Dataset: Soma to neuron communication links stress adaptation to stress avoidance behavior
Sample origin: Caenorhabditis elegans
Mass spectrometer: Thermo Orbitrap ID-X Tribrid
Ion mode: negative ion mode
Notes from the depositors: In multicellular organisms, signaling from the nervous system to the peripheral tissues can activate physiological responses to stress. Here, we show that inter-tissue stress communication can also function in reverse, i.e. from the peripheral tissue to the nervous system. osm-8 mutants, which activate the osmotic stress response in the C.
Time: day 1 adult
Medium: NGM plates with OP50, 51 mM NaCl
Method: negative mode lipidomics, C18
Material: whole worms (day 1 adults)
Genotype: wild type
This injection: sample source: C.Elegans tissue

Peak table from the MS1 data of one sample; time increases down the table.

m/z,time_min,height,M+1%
656.584,15.77,2.8e5,55
819.659,15.77,1.8e5,47
776.559,15.77,1.5e5,-
652.524,15.77,8.1e4,-
838.306,15.77,7.1e4,-
305.124,15.77,6.2e4,-
445.280,15.77,5.8e4,-
778.575,15.80,1.3e5,-
830.591,15.80,8.2e4,-
346.158,15.80,6.7e4,-
545.333,15.80,6.0e4,-
404.200,15.80,5.2e4,-
463.328,15.80,5.0e4,-
826.557,15.82,4.0e5,55
1490.116,15.82,3.0e5,122
1460.105,15.82,2.6e5,94
688.528,15.82,1.7e5,-
1444.110,15.82,1.6e5,-
630.523,15.82,1.5e5,56
754.530,15.82,1.4e5,-
292.192,15.82,1.0e5,-
471.333,15.82,8.0e4,-
708.538,15.82,7.6e4,-
521.260,15.82,7.4e4,-
357.264,15.82,6.8e4,-
415.270,15.82,6.1e4,-
330.164,15.82,5.5e4,-
884.637,15.82,4.6e4,-
796.546,15.85,2.1e5,39
1498.120,15.85,1.6e5,-
413.291,15.85,9.4e4,-
416.022,15.85,8.2e4,-
1470.122,15.85,7.7e4,-
559.312,15.85,7.5e4,-
415.161,15.85,6.7e4,-
455.338,15.85,6.0e4,-
589.323,15.85,5.3e4,-
519.317,15.85,5.2e4,-
274.101,15.85,5.1e4,-
485.312,15.85,4.7e4,-
